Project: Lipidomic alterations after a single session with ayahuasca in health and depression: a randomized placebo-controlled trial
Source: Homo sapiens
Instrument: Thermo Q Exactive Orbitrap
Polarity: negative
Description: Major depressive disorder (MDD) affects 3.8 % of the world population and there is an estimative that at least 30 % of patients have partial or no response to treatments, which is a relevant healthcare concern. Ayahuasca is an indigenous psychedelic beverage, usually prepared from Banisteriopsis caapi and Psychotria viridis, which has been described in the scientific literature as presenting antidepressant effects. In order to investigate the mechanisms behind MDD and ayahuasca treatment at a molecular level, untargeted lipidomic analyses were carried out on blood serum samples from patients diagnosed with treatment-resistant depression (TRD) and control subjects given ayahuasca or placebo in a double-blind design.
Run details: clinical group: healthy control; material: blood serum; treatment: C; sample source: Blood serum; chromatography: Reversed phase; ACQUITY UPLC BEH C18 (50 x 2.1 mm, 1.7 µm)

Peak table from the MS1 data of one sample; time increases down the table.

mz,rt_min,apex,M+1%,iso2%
206.9804,13.39,2.9e5,-,-
351.0161,13.39,2.8e5,-,-
525.0188,13.39,2.7e5,-,-
412.9502,13.39,2.7e5,-,-
498.9668,13.39,2.7e5,-,-
433.0186,13.39,2.3e5,-,-
196.9516,13.39,2.3e5,-,-
418.9686,13.39,2.1e5,-,-
351.9510,13.39,1.8e5,-,-
688.9883,13.40,4.8e5,-,-
866.5908,13.40,4.0e5,-,-
213.0769,13.40,3.6e5,-,-
361.9895,13.40,3.0e5,-,-
205.9619,13.40,2.8e5,-,-
129.9757,13.40,2.6e5,-,-
188.9717,13.40,2.4e5,-,-
270.9748,13.40,2.1e5,-,-
163.0399,13.40,1.7e5,-,-
434.9479,13.41,4.9e5,-,-
428.9150,13.41,4.7e5,-,-
682.9714,13.41,4.1e5,-,-
541.9731,13.41,3.8e5,-,-
385.0019,13.41,3.4e5,-,-
188.0105,13.41,2.6e5,-,-
560.9881,13.41,2.6e5,-,-
516.9512,13.41,2.3e5,-,-
462.9689,13.41,2.2e5,-,-
367.9967,13.41,1.9e5,-,-
500.9383,13.41,1.6e5,-,-
314.9801,13.43,4.7e5,-,-
672.9340,13.43,4.0e5,-,-
193.9619,13.43,3.4e5,-,-
336.9664,13.43,3.2e5,-,-
832.9122,13.43,3.0e5,-,-
502.9883,13.43,2.8e5,-,-
189.0073,13.43,2.6e5,-,-
395.9826,13.43,2.2e5,-,-
340.2027,13.43,1.3e5,-,-
427.0020,13.44,4.5e5,-,-
518.9656,13.44,4.0e5,-,-
738.9590,13.44,3.5e5,-,-
617.9584,13.44,3.1e5,-,-
383.0141,13.44,2.9e5,-,-
636.9746,13.44,2.8e5,-,-
492.9609,13.44,2.4e5,-,-
584.9912,13.44,1.9e5,-,-
407.1853,13.44,1.7e5,-,-
634.9738,13.44,1.7e5,-,-
543.2852,13.44,1.6e5,-,-
656.9547,13.45,4.6e5,39,-
238.9895,13.45,4.2e5,-,-
416.9739,13.45,4.0e5,-,-
754.9368,13.45,3.9e5,-,-
814.9442,13.45,3.1e5,-,-
141.0619,13.45,2.0e5,-,-
352.9446,13.46,4.8e5,-,-
622.0044,13.46,4.3e5,-,-
748.9190,13.46,3.6e5,-,-
542.9912,13.46,3.4e5,-,-
830.9199,13.46,3.3e5,-,-
363.0077,13.46,3.1e5,-,-
510.9180,13.46,3.0e5,-,-
785.0064,13.46,2.8e5,-,-
590.9391,13.46,2.7e5,-,-
535.9559,13.46,2.5e5,-,-
189.9795,13.46,2.4e5,-,-
157.0355,13.46,2.4e5,-,-
203.9826,13.47,4.7e5,-,-
552.9701,13.47,3.1e5,-,-
367.0288,13.47,2.8e5,-,-
508.9367,13.47,2.7e5,-,-
616.9876,13.47,2.6e5,-,-
691.9735,13.47,2.5e5,-,-
392.1560,13.47,2.3e5,-,-
583.0291,13.47,1.8e5,-,-
529.0376,13.47,1.5e5,-,-
172.1423,13.47,1.5e5,-,-
541.0024,13.49,4.2e5,-,-
732.9446,13.49,3.1e5,-,-
618.9771,13.49,3.1e5,-,-
221.9993,13.49,3.1e5,-,-
470.2793,13.49,2.8e5,-,-
974.5635,13.49,2.3e5,-,-
425.0404,13.49,2.3e5,-,-
173.1182,13.49,1.7e5,-,-
352.9179,13.49,1.6e5,-,-
285.2073,13.49,1.5e5,-,-
554.9714,13.50,4.5e5,-,-
141.0225,13.50,3.4e5,-,-
536.9742,13.50,3.2e5,-,-
683.5936,13.50,2.6e5,-,-
451.2105,13.50,2.4e5,-,-
552.2657,13.50,1.9e5,-,-
525.2471,13.50,1.8e5,-,-
659.5500,13.51,4.9e5,56,-
756.9958,13.51,4.1e5,-,-
376.9873,13.51,3.3e5,-,-
494.2246,13.51,3.1e5,-,-
483.3099,13.51,2.7e5,-,-
643.5542,13.51,2.6e5,-,-
393.1692,13.51,2.2e5,-,-
371.2074,13.51,2.2e5,-,-
473.2754,13.51,2.0e5,-,-
315.1811,13.51,1.9e5,-,-
457.2449,13.51,1.4e5,-,-
285.1345,13.51,1.2e5,-,-
751.5686,13.52,4.6e5,-,-
204.0263,13.52,3.8e5,-,-
450.1982,13.52,2.5e5,-,-
217.0756,13.52,2.1e5,-,-
421.0512,13.52,1.7e5,-,-
411.1795,13.52,1.7e5,-,-
449.0979,13.52,1.6e5,-,-
517.3005,13.52,1.6e5,-,-
275.1499,13.52,1.6e5,-,-
219.9990,13.53,3.1e5,-,-
333.1554,13.53,2.5e5,-,-
204.9934,13.53,2.3e5,-,-
253.2172,13.53,1.7e5,-,-
188.0104,13.53,1.5e5,-,-
174.9923,13.55,4.0e5,-,-
264.9461,13.55,3.5e5,-,-
217.0858,13.55,3.5e5,-,-
445.2438,13.55,2.2e5,-,-
389.1819,13.55,1.8e5,-,-
375.2386,13.55,1.7e5,-,-
452.2138,13.55,1.6e5,-,-
519.0017,13.56,4.4e5,-,-
131.0712,13.56,2.3e5,-,-
145.0869,13.56,2.3e5,-,-
467.2054,13.56,2.0e5,-,-
698.9900,13.56,1.5e5,-,-
362.0160,13.56,1.4e5,-,-
496.2401,13.56,1.4e5,-,-
670.5734,13.57,4.0e5,-,-
752.5700,13.57,2.9e5,-,-
539.3446,13.57,2.7e5,-,-
475.2547,13.57,2.4e5,-,-
225.1133,13.57,2.0e5,-,-
375.2026,13.57,1.8e5,-,-
259.1553,13.57,1.8e5,-,-
345.2283,13.57,1.4e5,-,-
399.2023,13.57,1.4e5,-,-
457.2811,13.57,1.4e5,-,-
224.0229,13.57,1.2e5,-,-
340.2030,13.58,1.9e5,-,-
508.2399,13.58,1.9e5,-,-
403.1971,13.58,1.7e5,-,-
224.9929,13.60,4.1e5,-,-
423.1793,13.60,2.2e5,-,-
536.2709,13.61,2.6e5,-,-
234.9755,13.61,2.2e5,-,-
113.0608,13.61,1.9e5,-,-
296.0651,13.61,1.7e5,-,-
303.2330,13.61,1.7e5,-,-
543.2833,13.61,1.4e5,-,-
481.2209,13.61,1.3e5,-,-
201.0154,13.62,2.2e5,-,-
125.8997,13.62,2.2e5,-,-
409.1635,13.62,2.1e5,-,-
459.2599,13.62,2.1e5,-,-
353.1371,13.62,2.0e5,-,-
220.0105,13.62,1.9e5,-,-
417.2492,13.62,1.7e5,-,-
478.2291,13.62,1.7e5,-,-
975.5671,13.62,1.6e5,-,-
447.2236,13.62,1.5e5,-,-
273.0982,13.62,1.5e5,-,-
487.2545,13.62,1.3e5,-,-
407.1847,13.62,1.3e5,-,-
596.3277,13.62,1.2e5,-,-
275.0262,13.63,1.8e5,-,-
594.3128,13.63,1.6e5,-,-
397.1633,13.63,1.2e5,-,-
522.2554,13.63,1.2e5,-,-
447.2603,13.63,9.8e4,-,-
415.2337,13.65,2.7e5,-,-
429.2491,13.65,1.5e5,-,-
389.2181,13.65,1.4e5,-,-
473.2398,13.65,1.2e5,-,-
127.9964,13.65,1.2e5,-,-
285.9936,13.65,1.0e5,-,-
136.8630,13.66,4.0e5,-,-
478.9854,13.66,1.9e5,-,-
898.5787,13.67,1.9e5,-,-
583.0289,13.67,1.3e5,-,-
682.9714,13.67,1.2e5,-,-
162.0196,13.69,3.4e5,-,-
216.9155,13.69,3.2e5,-,-
636.9760,13.69,1.1e5,-,-
428.9151,13.69,9.9e4,-,-
387.1663,13.69,8.8e4,-,-
173.1182,13.71,2.2e5,-,-
226.1450,13.71,1.8e5,-,-
311.2232,13.71,7.7e4,-,-
141.0228,13.72,2.9e5,-,-
174.0019,13.72,2.2e5,-,-
627.0184,13.72,1.4e5,-,-
670.5738,13.72,9.8e4,-,-
419.2292,13.72,9.0e4,-,-
